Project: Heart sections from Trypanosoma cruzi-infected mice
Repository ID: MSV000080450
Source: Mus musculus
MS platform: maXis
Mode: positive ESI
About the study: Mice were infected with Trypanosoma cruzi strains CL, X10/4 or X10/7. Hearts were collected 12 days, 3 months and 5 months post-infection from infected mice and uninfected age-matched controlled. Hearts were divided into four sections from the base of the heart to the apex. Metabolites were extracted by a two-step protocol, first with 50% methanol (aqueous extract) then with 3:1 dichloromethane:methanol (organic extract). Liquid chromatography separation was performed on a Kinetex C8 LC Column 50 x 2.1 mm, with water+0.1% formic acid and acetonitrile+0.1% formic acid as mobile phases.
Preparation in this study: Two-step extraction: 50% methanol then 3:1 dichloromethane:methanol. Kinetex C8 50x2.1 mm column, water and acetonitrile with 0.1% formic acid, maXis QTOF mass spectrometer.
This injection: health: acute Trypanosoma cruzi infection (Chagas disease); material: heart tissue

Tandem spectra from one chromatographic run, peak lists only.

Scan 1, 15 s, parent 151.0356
82.013   61
84.012   14
86.993   100
87.992   7
88.992   11
96.988   18
98.989   9
100.024   66
105.004   85
106.005   21
107.001   6
110.009   31
110.978   6
111.010   6
114.991   7
118.034   30
123.012   31
128.019   56
129.018   11
130.019   6
134.977   8
146.029   8

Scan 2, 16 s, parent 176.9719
84.964   14
85.013   11
85.944   11
86.991   77
91.052   18
103.026   20
105.002   100
106.997   20
113.011   33
114.995   15
120.032   12
121.032   32
122.958   11
123.014   36
131.000   12
131.018   43
132.999   18
133.024   18
136.973   12
149.027   26
159.015   15
170.954   14

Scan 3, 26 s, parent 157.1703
82.007   8
82.052   5
83.060   62
84.061   8
85.077   6
86.993   9
93.045   26
105.004   9
110.072   38
140.145   58
142.146   6
157.172   100

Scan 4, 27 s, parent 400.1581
84.043   2
87.056   4
90.055   73
94.038   2
97.029   3
108.038   2
110.037   3
114.068   4
115.054   2
131.926   2
132.077   100
133.079   6
136.064   3
137.047   44
138.045   3
148.004   3
148.057   2
166.013   2
184.012   4
186.014   2
201.932   3
250.097   2

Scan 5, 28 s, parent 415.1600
83.950   1
84.046   15
84.078   1
85.050   1
90.053   2
94.039   1
110.036   3
119.036   4
130.049   10
132.077   1
137.046   100
138.050   7
147.077   3
159.030   6
163.980   3
185.960   2
208.006   2
291.072   3

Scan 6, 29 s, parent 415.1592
84.046   15
84.084   1
85.049   1
85.878   1
94.040   2
101.072   1
110.037   4
119.035   4
130.049   12
130.086   1
131.056   1
137.047   100
138.048   9
147.077   2
159.030   7
181.985   1
185.963   1
236.949   1
284.029   1
291.071   2

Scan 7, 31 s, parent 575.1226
151.044   5
153.040   3
169.983   9
174.035   11
175.003   23
185.109   4
185.962   11
186.962   3
201.933   9
205.947   4
224.070   5
290.962   4
303.953   4
305.913   4
306.017   3
306.081   4
307.043   100
308.039   8
309.041   13
318.872   4
321.951   3
377.966   4

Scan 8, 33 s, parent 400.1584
86.094   1
87.054   2
90.055   34
91.059   1
94.039   2
102.040   1
103.059   1
110.038   4
114.067   2
115.047   2
119.035   2
130.049   1
132.076   50
133.079   2
136.060   2
137.046   100
138.049   6
148.002   2
152.059   1
196.063   1
269.092   1

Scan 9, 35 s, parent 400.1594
87.054   1
87.079   1
90.055   21
91.060   2
94.041   2
110.035   5
119.035   2
132.077   43
133.080   5
134.083   1
136.063   1
137.046   100
138.048   6
269.081   1

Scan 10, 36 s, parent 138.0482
82.040   30
83.024   2
92.024   8
94.039   40
95.042   5
110.035   100
119.035   75
120.019   9
138.049   29

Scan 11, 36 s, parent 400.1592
86.096   1
87.054   2
90.055   25
91.056   2
94.040   1
110.035   5
119.037   1
132.077   42
133.076   1
134.081   1
137.046   100
138.048   4
269.089   2

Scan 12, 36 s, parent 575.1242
76.022   7
90.056   3
131.044   3
137.023   3
137.047   23
153.065   3
159.027   4
163.979   4
166.988   3
169.986   3
174.036   6
174.999   29
177.003   3
187.050   3
198.961   5
201.932   3
235.931   3
302.967   3
307.045   100
308.039   4
309.036   8
365.867   3

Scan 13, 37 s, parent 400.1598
85.026   1
87.056   2
90.055   25
91.054   1
94.040   2
110.036   3
114.065   1
132.077   44
133.079   2
137.045   100
138.050   6
291.070   1

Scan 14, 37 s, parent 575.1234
84.044   2
95.048   2
112.048   2
126.019   2
137.045   15
144.016   2
174.037   4
175.003   3
177.000   2
199.983   2
215.964   2
217.975   2
252.017   2
261.065   2
270.931   2
289.940   3
306.086   4
307.044   100
308.047   15
308.188   3
309.037   3
351.045   2

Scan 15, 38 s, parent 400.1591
90.055   20
110.036   3
114.064   1
119.034   5
132.076   50
133.081   1
137.046   100
138.048   5
148.000   1
269.084   2

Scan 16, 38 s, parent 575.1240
79.052   2
84.045   3
95.060   3
116.032   3
130.049   2
137.047   22
148.061   2
170.038   2
172.949   3
174.041   4
175.000   15
250.876   2
256.999   2
305.026   2
306.087   3
307.043   100
308.040   6
309.040   6
312.035   2
343.032   2
345.042   2
475.978   3

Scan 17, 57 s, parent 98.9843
80.975   19
98.985   100

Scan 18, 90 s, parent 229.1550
74.951   19
84.056   13
85.026   100
85.945   13
90.947   21
91.052   16
93.069   14
96.076   20
100.966   20
105.070   17
113.968   15
124.973   13
128.949   23
128.987   15
136.930   14
136.973   15
142.089   33
162.970   16
163.940   22
163.987   16
172.950   21
229.156   42

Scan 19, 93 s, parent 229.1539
85.028   100
90.947   20
98.058   9
105.073   10
105.932   11
118.941   17
128.937   10
131.977   9
136.956   10
140.925   13
141.956   14
142.087   24
143.950   19
144.981   10
145.946   11
167.925   10
176.959   9
181.961   13
204.053   12
211.099   10
226.862   10
229.153   40

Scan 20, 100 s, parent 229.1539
82.075   10
84.958   10
85.028   100
90.948   22
96.973   9
97.006   11
98.936   8
100.970   10
109.068   8
110.070   11
114.053   10
117.979   9
126.955   10
127.033   10
129.072   13
130.978   9
144.985   11
151.037   9
161.963   11
169.937   10
183.118   12
229.155   17

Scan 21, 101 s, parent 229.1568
74.953   15
76.950   15
80.051   19
85.028   100
97.032   16
97.969   16
98.059   21
102.971   19
105.069   15
108.957   16
116.960   19
130.927   15
131.000   16
135.960   16
142.089   49
143.949   27
153.956   16
172.947   16
173.151   16
174.987   21
182.985   15
186.955   15

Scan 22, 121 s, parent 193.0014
83.051   14
84.959   100
90.949   63
91.952   20
95.051   14
105.043   14
107.051   16
108.960   29
115.952   14
117.069   17
118.901   12
119.950   14
125.057   13
133.065   13
133.105   17
134.056   21
135.044   26
150.083   16
150.971   18
162.897   17
170.907   23
188.923   18

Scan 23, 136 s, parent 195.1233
79.057   16
84.958   7
86.993   7
96.002   8
101.026   7
105.045   19
105.075   8
107.049   100
133.943   7
134.093   7
134.924   15
135.043   86
136.047   15
137.054   8
150.974   9
172.987   7
175.048   7
177.072   7
183.990   7
184.150   8
188.925   12
191.010   7

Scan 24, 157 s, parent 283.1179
83.048   4
84.080   13
85.027   7
98.069   4
105.067   4
117.052   5
117.069   5
121.030   34
122.033   4
129.072   7
135.056   4
136.025   4
144.099   4
144.142   4
149.024   100
150.021   9
152.042   6
154.052   5
182.101   6
210.187   5
225.074   4
281.151   5

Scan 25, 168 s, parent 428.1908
79.053   4
83.049   40
85.028   6
91.054   4
101.060   37
107.048   8
111.044   33
115.055   4
121.033   12
129.054   10
141.091   6
149.023   100
150.025   5
157.076   4
165.068   4
167.035   5
187.096   56
188.100   8
207.062   11
245.140   4
280.101   4
393.153   6

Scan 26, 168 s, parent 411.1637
79.054   4
81.031   4
81.069   13
83.049   33
91.052   6
101.059   30
104.046   3
111.043   40
112.053   3
121.034   14
128.065   5
129.055   16
149.023   100
150.028   6
161.062   4
167.030   4
181.068   4
187.097   82
188.100   7
207.062   7
246.143   3
265.106   4

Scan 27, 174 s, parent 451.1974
81.068   6
83.051   16
85.029   4
85.064   5
91.054   5
93.067   8
95.085   7
101.059   8
105.047   5
111.043   22
119.049   5
121.029   22
123.056   8
149.023   100
150.028   6
163.073   4
168.030   4
194.007   3
245.139   18
303.185   3
449.253   4
451.199   13

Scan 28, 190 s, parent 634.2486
79.058   3
83.050   13
85.027   2
86.098   3
91.054   2
101.060   23
111.045   28
121.028   2
123.117   3
124.998   2
129.056   8
141.097   2
149.023   100
150.027   6
161.060   2
184.074   9
187.098   23
207.065   22
245.137   5
265.108   7
393.157   3
453.119   3

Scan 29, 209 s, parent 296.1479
86.096   59
90.948   10
93.060   10
102.093   12
104.109   21
124.998   31
152.904   12
170.915   22
180.910   19
184.074   32
188.926   85
196.930   34
199.935   12
206.931   31
214.939   100
232.947   18
237.993   20
240.097   11
256.003   86
257.014   11
258.011   10
274.010   15

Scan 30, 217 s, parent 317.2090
80.054   11
91.055   22
102.093   13
105.071   17
115.053   14
117.069   15
119.085   23
120.035   14
123.078   16
143.087   14
147.081   14
153.063   16
168.002   11
181.099   12
184.077   11
191.151   11
201.937   12
211.056   12
214.951   15
253.962   14
315.151   14
317.212   100

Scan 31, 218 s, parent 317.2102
80.047   11
86.096   20
87.101   15
91.056   25
105.070   20
131.082   11
132.997   12
145.079   10
155.064   13
167.034   11
170.969   12
176.048   15
184.073   18
185.133   10
190.924   11
199.937   13
201.953   11
216.181   13
232.959   18
255.203   16
301.221   11
317.209   100

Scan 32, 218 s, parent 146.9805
84.042   8
84.078   7
111.040   6
118.944   10
118.963   5
119.088   8
121.035   27
122.974   9
123.965   100
125.910   4
130.049   7
130.966   5
133.947   8

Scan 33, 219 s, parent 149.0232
79.054   6
84.044   16
93.031   7
99.923   10
106.922   6
121.032   57
121.113   8
122.040   13
149.025   100

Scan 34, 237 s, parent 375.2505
77.040   5
79.055   4
89.055   4
91.054   10
98.033   5
108.962   4
116.985   5
145.066   4
157.847   6
178.979   4
182.032   5
184.070   5
191.011   6
227.145   5
241.121   4
247.121   6
249.099   5
262.867   5
300.204   5
321.140   5
331.267   5
375.250   100

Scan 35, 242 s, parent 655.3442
86.096   6
91.055   4
107.085   4
127.038   4
142.061   6
149.021   7
150.029   7
184.074   8
201.017   8
216.041   4
247.207   6
248.206   6
421.221   9
489.315   4
498.144   4
499.149   5
507.328   96
508.332   19
509.334   6
616.188   4
653.419   23
655.342   100

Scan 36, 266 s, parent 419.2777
79.052   9
89.060   4
121.099   4
125.002   12
132.980   4
142.062   10
151.965   4
157.066   5
174.991   4
177.023   4
184.070   4
209.029   5
215.957   4
220.163   5
223.100   4
229.156   5
259.018   4
333.171   4
345.353   4
377.237   4
417.227   5
419.277   100

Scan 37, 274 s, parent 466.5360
83.050   3
92.057   2
99.034   3
111.039   3
134.958   2
140.988   3
142.990   4
164.075   3
167.071   3
168.966   4
184.074   6
199.012   3
225.042   3
242.283   5
255.962   4
297.264   3
334.321   3
444.732   3
463.238   3
463.300   11
464.307   13
466.536   100

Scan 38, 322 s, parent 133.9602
87.103   13
92.933   15
100.950   13
105.041   10
119.034   11
119.059   8
121.962   8
122.974   10
123.965   100
128.978   12
133.961   32

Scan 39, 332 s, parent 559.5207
81.071   3
86.060   4
87.045   2
88.970   2
91.058   2
95.011   3
96.080   3
104.106   3
121.104   3
124.999   2
175.125   3
184.073   3
211.000   3
241.954   3
262.257   3
294.977   2
391.301   2
418.081   2
504.240   4
540.554   1
559.517   100

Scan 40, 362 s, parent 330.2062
80.054   13
81.069   11
82.066   15
83.059   22
97.061   10
105.068   17
107.062   41
124.086   100
145.101   14
148.085   36
149.070   14
165.116   27
166.114   12
172.086   12
189.161   13
203.109   12
207.125   30
208.135   13
231.137   17
251.070   16
285.151   11
289.116   15

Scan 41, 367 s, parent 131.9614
79.997   7
86.097   25
98.944   4
103.957   5
121.940   5
121.966   100
122.964   2
123.937   3
123.965   27
131.959   11

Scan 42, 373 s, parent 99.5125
88.004   17
89.002   24
92.947   15
92.999   18
97.010   100

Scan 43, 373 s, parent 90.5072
85.502   83
88.007   100

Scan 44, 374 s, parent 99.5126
74.938   14
79.001   46
84.000   16
84.946   15
88.004   100
89.001   5
92.935   12
93.001   10
97.010   57
98.008   13

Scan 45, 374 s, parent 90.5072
85.504   30
86.502   38
88.006   100
89.000   28

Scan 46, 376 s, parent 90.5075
85.502   55
87.011   100

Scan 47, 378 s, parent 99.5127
74.937   6
75.999   10
78.998   34
84.944   10
88.004   48
89.002   23
90.947   15
92.947   18
93.953   8
94.945   6
96.016   15
97.011   100
98.008   53

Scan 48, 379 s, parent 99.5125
76.932   8
78.000   21
84.901   6
86.017   11
87.004   26
88.002   34
89.005   18
90.946   15
92.944   23
93.955   11
96.009   24
97.010   100
98.005   25

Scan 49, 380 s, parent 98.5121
76.933   9
77.996   4
79.997   5
80.924   10
86.948   8
87.005   100
87.084   8
87.122   8
88.006   15
90.949   12
92.937   9
93.011   11
95.951   9
96.010   33
97.011   65

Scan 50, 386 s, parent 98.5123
75.000   29
77.891   18
84.001   6
86.008   43
87.003   61
88.003   65
88.952   21
90.947   100
96.011   56

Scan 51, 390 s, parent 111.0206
75.999   5
77.998   10
78.068   4
79.000   5
87.005   100
87.991   4
88.004   13
88.951   8
89.004   3
90.001   4
90.949   6
96.008   37
97.009   50
97.114   2
97.136   2
98.008   13
98.947   4
99.947   7
101.952   3
106.014   13
107.013   4
108.957   23

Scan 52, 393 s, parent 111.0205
78.001   7
78.997   14
82.999   16
87.004   100
88.004   42
88.953   20
89.004   7
90.946   7
96.010   45
97.009   100
98.007   16
99.948   18
100.938   7
105.016   9
106.013   43
106.962   8
107.012   17
107.967   8
108.956   4

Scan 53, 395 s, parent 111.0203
78.000   16
79.000   4
81.937   6
83.996   6
84.014   6
87.004   100
88.004   20
88.025   7
88.952   8
90.949   12
93.018   8
96.010   65
97.009   64
97.946   6
98.003   13
98.947   4
99.949   24
104.951   5
105.014   5
106.015   43
107.012   10
108.957   20

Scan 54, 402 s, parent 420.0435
97.031   15
117.059   11
119.035   13
136.062   100
137.057   14
157.076   20
158.082   23
178.075   14
188.921   11
197.089   12
214.097   11
239.893   19
243.085   11
257.103   10
260.748   10
262.028   12
268.895   12
285.101   29
287.957   27
315.104   13
337.001   10
368.998   12

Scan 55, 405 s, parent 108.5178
77.998   7
84.003   32
86.004   16
86.967   17
87.005   52
90.947   11
96.008   100
99.946   22

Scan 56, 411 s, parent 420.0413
97.029   7
119.036   17
136.062   100
137.066   6
148.060   6
156.069   7
172.086   16
173.110   6
186.104   11
188.925   9
207.991   6
214.103   10
225.077   6
243.088   12
244.017   5
268.896   5
315.019   9
315.110   10
360.982   8
369.017   7
369.913   5
394.990   19

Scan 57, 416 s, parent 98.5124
77.996   28
81.938   16
83.000   44
84.944   19
87.004   100
90.948   76
96.010   70

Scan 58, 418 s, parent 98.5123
77.999   7
84.000   6
87.003   100
89.959   7
90.948   38
96.010   37
96.994   14

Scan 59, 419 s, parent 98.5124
78.000   9
81.034   11
87.005   100
90.952   26
94.932   5
96.009   35

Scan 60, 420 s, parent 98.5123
75.990   30
86.004   25
87.003   100
89.965   17
90.948   35
96.012   89
97.002   23
